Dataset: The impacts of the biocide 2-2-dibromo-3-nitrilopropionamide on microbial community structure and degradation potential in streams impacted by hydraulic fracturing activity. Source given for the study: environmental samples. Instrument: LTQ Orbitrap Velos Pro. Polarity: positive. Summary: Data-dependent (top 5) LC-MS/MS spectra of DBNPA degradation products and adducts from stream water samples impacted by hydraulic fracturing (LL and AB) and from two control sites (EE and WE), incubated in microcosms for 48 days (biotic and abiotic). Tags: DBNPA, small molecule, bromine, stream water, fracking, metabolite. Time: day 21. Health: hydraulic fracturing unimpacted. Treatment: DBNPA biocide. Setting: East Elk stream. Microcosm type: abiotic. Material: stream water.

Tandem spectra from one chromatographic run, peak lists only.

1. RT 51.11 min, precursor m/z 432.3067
Mass           abundance [%]
=============================
208.9531       5.2
210.9500       7.0
294.2065       5.6
318.9225       4.8
320.9192       30.0
322.9159       20.0
340.2590       5.9
386.0876       5.2
387.0904       36.1
414.0799       100.0

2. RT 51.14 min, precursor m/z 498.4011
Mass           abundance [%]
=============================
215.1286       22.5
291.1932       4.3
347.2080       7.3
391.7452       40.8
435.2607       100.0
453.2712       48.4
453.3452       17.7
480.1289       15.9
481.3403       11.5

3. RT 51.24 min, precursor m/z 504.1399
Mass           abundance [%]
=============================
215.1277       10.2
427.3028       5.0
458.1348       10.3
459.1382       100.0
459.2816       5.4

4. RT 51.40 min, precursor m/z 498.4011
Mass           abundance [%]
=============================
216.1238       18.7
284.6848       8.2
291.1945       7.3
298.2027       7.5
337.2129       13.3
354.2402       9.0
355.2250       8.6
382.2359       9.2
391.7450       100.0
392.2466       44.3
392.7472       8.3
432.7855       8.6
454.3459       6.2
481.1299       6.2
481.3041       18.2
481.3392       32.4
482.2883       5.7
482.3461       8.1

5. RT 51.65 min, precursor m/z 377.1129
Mass           abundance [%]
=============================
321.0506       11.4
331.0712       17.5
349.0817       100.0
377.1131       33.0

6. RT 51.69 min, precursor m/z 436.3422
Mass           abundance [%]
=============================
209.1649       21.8
210.1489       18.2
210.1683       5.2
226.1914       51.0
227.1949       11.3
228.1593       4.2
335.2443       5.3
336.2281       100.0
337.2316       40.8
417.3224       35.6
418.3257       19.6
436.3363       14.1

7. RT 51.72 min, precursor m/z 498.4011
Mass           abundance [%]
=============================
146.8533       5.4
163.0916       6.8
210.2286       5.6
216.1241       13.0
228.0229       5.4
228.0264       5.3
234.9501       5.7
244.2052       5.0
246.0148       5.0
261.9565       5.1
277.3229       6.0
291.1951       14.5
353.8030       5.9
391.7448       100.0
409.0303       8.1
410.1218       6.3
435.2583       11.1
453.3449       59.9
466.7967       6.3
470.0462       8.1
480.1290       30.4
481.3404       29.6
487.5058       6.0

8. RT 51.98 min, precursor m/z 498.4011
Mass           abundance [%]
=============================
216.1239       19.0
284.6863       4.3
291.1963       9.8
298.2025       6.2
337.2120       15.2
354.2393       12.3
355.2245       6.1
382.2354       7.9
391.7451       100.0
392.2466       40.1
392.7473       16.1
409.1125       4.4
454.3486       8.7
455.0354       4.2
481.1253       4.9
481.3047       18.8
481.3407       28.1
482.2887       7.7
482.3471       5.3

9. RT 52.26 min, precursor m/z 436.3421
Mass           abundance [%]
=============================
209.1649       22.3
210.1489       17.7
210.1682       5.8
211.1522       4.2
226.1914       49.6
227.1947       12.0
335.2441       4.5
336.2281       100.0
337.2315       43.8
417.3224       35.2
418.3256       21.0
436.3365       12.1

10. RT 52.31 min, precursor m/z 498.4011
Mass           abundance [%]
=============================
144.0889       4.4
182.0246       4.6
216.1236       11.1
238.1197       4.8
264.2405       4.4
289.7108       4.3
369.2397       100.0
391.7446       58.5
427.6794       5.4
443.9371       4.6
453.3459       35.3
466.3289       65.9
480.1297       24.5
480.5074       4.2
481.1024       4.7
481.3407       23.1

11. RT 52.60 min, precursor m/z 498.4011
Mass           abundance [%]
=============================
216.1236       17.9
291.1927       6.4
298.2021       4.9
337.2126       11.5
354.2392       8.2
355.2223       5.1
382.2346       6.0
391.7440       100.0
392.2453       41.7
392.7445       6.5
432.7833       7.1
454.3484       7.0
463.2925       5.2
473.6528       4.2
481.3030       31.3
481.3388       27.2
482.3418       5.5

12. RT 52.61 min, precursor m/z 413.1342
Mass           abundance [%]
=============================
175.0025       18.1
228.1584       4.4
304.1066       4.5
305.1164       9.0
306.0769       4.4
306.1225       5.7
320.1000       4.1
337.2122       38.8
340.7525       5.2
341.2565       4.0
342.0767       11.0
354.2386       10.2
368.0763       8.5
369.0798       51.5
369.2383       74.3
382.2337       55.8
385.1675       7.6
386.0664       43.3
386.2652       7.8
387.0684       4.9
395.0662       49.6
395.2779       9.2
395.7797       15.7
396.0510       100.0
396.1274       22.4
396.2840       9.2
397.0545       16.6
404.2825       66.9
404.7846       65.8
405.2863       17.1

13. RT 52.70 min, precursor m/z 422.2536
Mass           abundance [%]
=============================
125.1202       6.2
125.8561       6.0
169.0073       5.6
187.1323       6.5
203.0628       6.7
207.7658       6.3
217.0597       8.1
253.3013       6.3
307.1995       10.4
326.3359       7.0
331.0976       6.0
377.1129       100.0
377.1960       8.2
377.4550       6.9
378.0060       35.5
396.0175       14.0

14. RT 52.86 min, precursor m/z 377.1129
Mass           abundance [%]
=============================
321.0506       11.5
331.0712       17.5
349.0818       100.0
377.1132       39.6

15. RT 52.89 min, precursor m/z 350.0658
Mass           abundance [%]
=============================
304.0240       10.8
322.0344       100.0
350.0658       33.8

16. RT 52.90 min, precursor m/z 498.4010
Mass           abundance [%]
=============================
177.2017       4.7
216.1227       13.7
259.1510       4.1
291.1936       10.0
357.7885       4.6
391.7430       100.0
432.7818       5.2
453.3431       25.5
470.3704       5.8
480.1273       24.0
480.3515       7.4
481.3377       26.5
489.8439       4.4

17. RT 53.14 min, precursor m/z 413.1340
Mass           abundance [%]
=============================
305.1158       4.5
320.1031       4.3
368.0755       17.4
369.0799       46.2
386.0686       9.8
386.0838       7.4
395.0662       37.7
395.2766       5.6
395.7792       19.2
396.0691       100.0
396.1274       30.5
396.2844       9.3
397.0706       9.5
404.2820       29.6
404.7842       80.8
405.2862       17.5

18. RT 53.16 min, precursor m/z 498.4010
Mass           abundance [%]
=============================
216.1231       18.8
291.1932       9.7
298.2012       4.8
337.2136       7.4
354.2391       5.0
355.2235       10.5
382.2348       10.1
391.7433       100.0
392.2452       34.6
392.7470       15.0
455.0297       4.4
481.3030       25.2
481.3380       20.1

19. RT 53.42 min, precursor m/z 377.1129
Mass           abundance [%]
=============================
321.0506       11.6
331.0712       16.5
349.0817       100.0
377.1131       41.0

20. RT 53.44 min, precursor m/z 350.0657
Mass           abundance [%]
=============================
304.0240       9.2
305.0275       6.0
322.0345       100.0
323.0378       61.5
350.0660       9.0

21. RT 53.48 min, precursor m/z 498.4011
Mass           abundance [%]
=============================
128.8355       5.2
183.0634       5.5
216.1244       11.5
221.1634       6.1
237.1053       4.5
238.1597       5.7
284.6841       11.3
291.1947       6.5
335.1826       4.6
344.0127       5.9
348.0568       5.2
391.7453       100.0
404.7566       6.1
404.8561       5.7
440.7569       7.3
453.3454       43.3
455.4246       5.2
480.1304       26.0
481.0633       5.0
481.3409       34.1

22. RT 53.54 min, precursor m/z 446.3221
Mass           abundance [%]
=============================
159.9683       6.4
163.0398       6.1
176.0751       6.4
231.2183       7.1
249.2983       7.0
280.9902       6.5
290.0732       5.3
294.7671       6.1
299.2995       6.4
345.9675       6.8
347.8495       38.9
361.6935       6.6
383.0840       7.6
402.7742       8.2
403.0701       9.3
428.0401       56.0
429.0485       100.0
429.2849       7.9
430.0894       35.1

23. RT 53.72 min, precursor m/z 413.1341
Mass           abundance [%]
=============================
108.9525       4.2
175.0029       4.9
193.7930       5.5
247.0721       4.1
293.2585       4.3
305.1167       6.8
306.0763       9.0
320.1020       4.7
334.9596       4.2
337.2150       5.2
341.2520       8.4
365.2784       4.4
368.0764       17.4
369.0799       76.4
369.1237       6.2
386.0638       5.0
386.1663       4.4
388.7379       4.5
395.0659       21.0
395.2772       10.9
395.7783       23.7
396.0692       83.4
396.1273       46.0
396.2842       20.5
397.0724       7.2
404.2029       4.5
404.2824       39.7
404.7838       100.0
405.2854       39.5

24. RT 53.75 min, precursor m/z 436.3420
Mass           abundance [%]
=============================
209.1649       21.8
210.1489       16.7
210.1682       5.3
226.1914       47.4
227.1948       13.4
228.1592       4.1
335.2441       4.6
336.2281       100.0
337.2315       43.5
417.3224       32.8
418.3257       20.4
436.3363       13.1

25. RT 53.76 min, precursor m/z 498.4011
Mass           abundance [%]
=============================
216.1229       25.6
291.1933       10.8
337.2118       9.9
354.2393       7.4
355.2226       6.7
371.2669       4.7
382.2347       10.0
391.7432       100.0
392.2448       48.3
392.7458       7.3
432.7835       4.1
433.2840       4.3
481.3022       21.8
481.3379       35.8
482.2853       6.3
482.3419       4.6

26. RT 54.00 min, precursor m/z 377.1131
Mass           abundance [%]
=============================
321.0505       11.4
331.0712       17.6
349.0817       100.0
377.1131       45.1

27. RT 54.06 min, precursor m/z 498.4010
Mass           abundance [%]
=============================
155.9220       6.4
199.0926       5.5
216.1232       10.1
232.0732       5.4
232.1553       6.2
234.1410       5.8
251.7298       5.2
330.7436       6.1
336.7564       6.6
337.2115       8.3
368.2913       6.0
391.7452       100.0
433.2971       5.2
438.9198       6.1
453.3447       61.7
477.3710       5.0
477.7874       5.7
480.1268       22.1
480.2906       6.4
480.3543       9.5
481.3409       25.2

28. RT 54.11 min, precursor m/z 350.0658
Mass           abundance [%]
=============================
304.0240       9.1
305.0275       5.8
322.0346       100.0
323.0378       61.3
350.0660       8.5

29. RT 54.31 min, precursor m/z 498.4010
Mass           abundance [%]
=============================
216.1241       20.5
284.6853       5.9
298.2019       6.7
337.2137       10.4
354.2395       5.5
355.2249       7.7
382.2369       5.9
391.7448       100.0
392.2466       51.3
392.7480       7.9
432.7838       7.3
454.3487       5.7
481.3041       23.3
481.3401       24.7
482.3430       4.7

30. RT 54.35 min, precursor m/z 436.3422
Mass           abundance [%]
=============================
209.1649       22.2
210.1489       17.3
210.1682       6.7
211.1522       4.5
226.1914       50.0
227.1948       14.9
228.1593       4.4
335.2439       5.5
336.2281       100.0
337.2316       50.7
417.3224       33.1
418.3257       23.4
436.3366       9.6

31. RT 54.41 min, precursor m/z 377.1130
Mass           abundance [%]
=============================
321.0505       13.2
331.0712       18.6
349.0817       100.0
377.1131       39.6

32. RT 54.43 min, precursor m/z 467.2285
Mass           abundance [%]
=============================
336.2279       7.1
337.2122       18.5
354.2386       21.7
449.3122       100.0
449.3481       4.3
450.2960       5.3

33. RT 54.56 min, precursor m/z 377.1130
Mass           abundance [%]
=============================
321.0506       13.3
331.0712       19.3
349.0817       100.0
377.1131       65.4

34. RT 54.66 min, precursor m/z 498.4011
Mass           abundance [%]
=============================
159.7992       4.6
216.1238       10.9
280.9049       5.9
291.1944       9.3
320.9313       5.1
374.1472       5.7
379.3450       6.6
391.7447       100.0
453.3458       45.7
480.1290       14.5
480.3588       10.7
481.3409       31.1
493.4831       5.5

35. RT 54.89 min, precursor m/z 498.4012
Mass           abundance [%]
=============================
216.1236       12.9
291.1941       10.6
298.2023       7.7
337.2133       13.1
354.2403       9.0
355.2216       4.5
382.2334       7.9
391.7451       100.0
392.2468       41.1
392.7481       5.9
432.7837       8.7
454.3510       7.0
481.3042       15.5
481.3402       31.0
482.2890       9.0
482.3488       6.0

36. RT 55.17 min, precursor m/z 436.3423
Mass           abundance [%]
=============================
209.1649       23.9
210.1489       17.9
210.1681       5.5
211.1521       4.6
226.1914       50.9
227.1948       14.2
228.1594       4.2
335.2440       5.2
336.2280       100.0
337.2315       48.4
417.3223       32.4
418.3257       21.6
436.3364       10.8

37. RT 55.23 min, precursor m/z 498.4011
Mass           abundance [%]
=============================
185.8454       4.4
189.2169       4.8
196.9596       5.0
239.8167       4.8
294.9599       5.4
344.8223       4.8
348.9852       5.0
354.2407       5.5
355.0415       5.4
365.1479       5.3
379.9651       5.1
391.7431       100.0
437.4628       5.7
453.3437       20.2
470.3702       5.6
480.1265       14.6
480.3489       7.6
481.3386       23.6
492.0062       4.6

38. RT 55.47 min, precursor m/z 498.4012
Mass           abundance [%]
=============================
216.1241       16.6
284.6855       6.8
291.1947       7.3
298.2027       5.7
337.2137       16.6
354.2401       7.7
355.2243       9.1
382.2344       6.3
391.7450       100.0
392.2469       35.5
392.7492       10.9
432.7853       7.4
433.2868       4.3
454.3493       9.3
455.0314       5.6
481.1096       5.9
481.3044       20.0
481.3404       38.1
482.2899       8.5
482.3445       6.4

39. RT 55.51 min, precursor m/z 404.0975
Mass           abundance [%]
=============================
101.0706       6.1
109.9581       6.5
112.8482       8.0
113.9813       7.5
117.1473       7.6
120.0870       7.0
121.8351       6.2
125.9181       8.8
138.0161       5.7
154.0339       6.9
182.8813       7.1
232.2146       6.8
237.2466       7.0
274.9565       7.7
310.8934       6.5
314.8253       7.1
339.2179       12.4
340.2189       11.6
349.2379       7.8
359.0588       25.7
370.2428       22.2
371.0878       7.6
371.2446       95.5
372.2469       100.0
384.1900       6.9
386.1006       25.9
386.2339       11.4
395.2785       46.9

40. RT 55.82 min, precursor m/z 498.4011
Mass           abundance [%]
=============================
149.8783       4.0
216.1236       8.4
250.1533       4.2
272.3181       4.1
284.6848       4.2
291.1935       5.8
361.1167       4.7
391.7447       100.0
409.0247       7.5
421.7211       4.1
453.1316       8.6
453.3460       43.5
480.1295       11.3
480.3532       7.6
481.3411       25.8
